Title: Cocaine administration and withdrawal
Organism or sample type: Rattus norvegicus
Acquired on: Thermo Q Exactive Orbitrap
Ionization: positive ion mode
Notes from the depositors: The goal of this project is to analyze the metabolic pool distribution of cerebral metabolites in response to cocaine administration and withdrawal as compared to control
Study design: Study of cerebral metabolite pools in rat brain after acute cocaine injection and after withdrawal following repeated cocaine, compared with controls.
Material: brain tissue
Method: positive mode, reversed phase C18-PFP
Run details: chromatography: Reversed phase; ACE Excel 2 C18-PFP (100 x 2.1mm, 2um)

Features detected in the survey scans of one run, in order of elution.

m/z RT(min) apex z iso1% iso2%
550.7 5.34 1.2e5 1 48 -
450.3 5.39 1.6e7 1 23 4
433.1 5.39 6.2e6 1 24 4
455.4 5.39 4.4e6 1 26 5
533.4 5.39 1.2e5 1 50 -
236.3 5.39 1.1e5 - - -
492.1 5.40 1.7e5 1 41 -
165.0 5.41 1.2e5 - - -
96.1 5.43 1.2e5 - - -
96.8 5.44 5.8e5 1 4 -
102.2 5.44 4.1e5 - - -
898.5 5.44 1.1e5 1 66 -
502.4 5.46 1.1e5 1 47 -
520.5 5.47 1.1e5 - - -
394.2 5.48 2.1e5 1 24 -
504.6 5.48 3.2e5 - - -
564.1 5.48 1.8e5 1 40 -
281.2 5.48 1.4e5 - - -
272.4 5.48 1.3e5 1 28 -
522.3 5.49 1.5e7 1 27 6
505.2 5.49 3.8e6 1 29 5
527.5 5.49 3.7e6 1 31 6
280.2 5.49 1.4e5 - - -
370.3 5.50 1.5e5 - - -
665.5 5.53 1.8e5 - - -
396.1 5.56 3.8e5 1 26 -
401.3 5.56 1.5e5 1 32 -
332.1 5.56 1.1e5 - - -
680.1 5.56 1.1e5 - - -
594.4 5.58 1.0e7 1 30 8
599.6 5.58 2.5e6 1 31 8
577.2 5.58 2.3e6 1 31 6
308.4 5.58 1.4e5 - - -
636.2 5.58 1.2e5 1 36 -
480.3 5.58 1.2e5 1 31 -
320.3 5.58 1.1e5 1 35 -
372.2 5.58 3.2e5 1 22 -
576.6 5.58 2.6e5 - - -
666.3 5.67 7.0e6 1 37 9
671.6 5.67 2.0e6 1 38 9
649.3 5.67 8.4e5 1 34 12
344.4 5.67 1.3e5 - - -
648.6 5.67 1.8e5 - - -
353.4 5.67 1.1e5 - - -
348.2 5.68 1.7e5 1 26 -
374.1 5.72 5.0e5 1 21 -
379.4 5.72 1.9e5 1 25 12
665.5 5.72 2.1e5 - - -
738.4 5.76 1.4e6 1 41 10
378.3 5.76 5.2e5 1 7 -
743.6 5.76 2.9e5 1 48 13
380.8 5.76 2.2e5 - - -
721.2 5.76 1.8e5 1 42 19
186.1 5.78 1.9e5 - - -
300.2 5.79 1.1e5 1 30 15
872.5 5.84 2.6e5 1 54 26
167.1 5.84 1.1e5 - - -
369.4 5.85 3.3e5 - - -
810.5 5.86 3.3e5 1 43 -
898.5 5.86 2.8e5 1 60 -
414.4 5.86 1.9e5 1 9 -
161.0 5.86 1.8e5 - - -
391.1 5.89 2.0e5 1 30 -
716.4 5.89 1.4e5 1 43 -
370.5 5.89 1.2e5 - - -
413.4 5.89 1.1e5 - - -
632.3 5.89 1.2e5 1 58 -
376.1 5.91 6.8e5 1 21 -
388.1 5.91 2.3e5 1 19 -
381.4 5.91 1.6e5 1 23 -
738.6 5.91 1.4e5 1 60 -
417.4 5.97 4.8e5 1 29 7
811.0 5.98 6.6e6 1 36 13
807.9 5.98 9.7e5 - - -
454.1 5.98 3.2e5 1 33 9
802.6 5.98 2.7e5 - - -
804.9 5.99 1.6e7 - - -
395.1 5.99 9.9e6 1 23 4
411.5 5.99 9.2e5 - - -
810.1 5.99 7.8e5 - - -
621.6 5.99 2.7e5 - - -
809.6 5.99 2.1e5 - - -
619.6 5.99 2.1e5 - - -
410.1 5.99 1.3e5 - - -
185.1 5.99 1.3e5 - - -
265.0 5.99 1.1e5 - - -
623.4 5.99 2.6e6 - - -
624.5 5.99 2.6e6 - - -
819.1 5.99 3.4e5 1 41 25
818.1 5.99 2.6e5 - - -
622.4 5.99 2.3e5 - - -
619.3 5.99 2.1e5 - - -
896.9 5.99 1.8e5 - - -
816.9 5.99 1.5e5 - - -
412.9 5.99 1.5e5 1 24 -
625.9 6.00 5.5e5 - - -
426.2 6.00 1.6e5 - - -
427.7 6.00 1.4e5 - - -
503.2 6.01 3.1e5 1 38 -
505.2 6.01 1.9e5 1 44 -
507.3 6.01 1.5e5 1 42 -
690.0 6.01 1.3e5 1 59 -
204.1 6.02 2.7e5 - - -
207.9 6.02 2.0e5 - - -
204.7 6.03 1.5e6 1 17 -
172.9 6.03 1.2e6 - - -
174.9 6.03 7.2e5 1 23 -
328.7 6.03 6.9e5 1 31 -
206.7 6.03 6.8e5 - - -
330.8 6.03 5.5e5 1 27 -
208.7 6.03 5.1e5 1 7 6
177.0 6.03 4.1e5 - - -
87.2 6.03 3.0e5 - - -
332.7 6.03 2.8e5 1 29 30
200.9 6.03 1.4e5 - - -
288.8 6.03 1.3e5 - - -
203.1 6.03 1.1e5 - - -
326.7 6.03 4.9e5 - - -
161.0 6.03 2.9e5 - - -
282.6 6.03 2.6e5 - - -
288.4 6.03 1.9e5 - - -
268.7 6.03 1.7e5 - - -
256.9 6.03 1.6e5 1 23 20
328.1 6.03 1.4e5 - - -
274.8 6.03 1.1e5 1 20 26
288.1 6.04 1.1e5 - - -
198.9 6.06 2.7e5 - - -
608.3 6.07 2.1e5 1 51 -
666.2 6.12 4.8e5 - - -
872.5 6.13 2.1e5 1 57 29
369.4 6.14 2.1e5 1 30 -
898.5 6.15 2.9e5 1 66 -
532.2 6.15 1.5e5 1 40 17
665.5 6.21 1.6e5 - - -
667.2 6.22 2.7e5 1 43 18
658.2 6.22 1.6e5 - - -
186.9 6.23 3.3e5 - - -
155.1 6.23 1.1e5 - - -
181.0 6.27 5.6e5 - - -
165.0 6.27 3.1e5 - - -
173.0 6.27 3.0e5 - - -
139.1 6.27 2.9e5 - - -
212.6 6.27 2.3e5 - - -
206.7 6.27 2.1e5 - - -
180.3 6.27 2.1e5 - - -
175.0 6.27 1.7e5 - - -
153.1 6.27 1.6e5 - - -
208.8 6.27 1.3e5 - - -
198.1 6.27 1.2e5 - - -
95.8 6.29 1.3e5 - - -
125.1 6.30 1.9e5 1 11 -
196.8 6.30 3.5e5 - - -
182.0 6.30 3.3e5 - - -
195.8 6.33 1.9e6 - - -
96.9 6.33 1.3e6 - - -
194.0 6.33 1.7e5 - - -
164.2 6.33 1.4e5 - - -
96.2 6.37 2.6e5 - - -
195.2 6.41 2.0e5 - - -
209.8 6.53 1.7e5 - - -
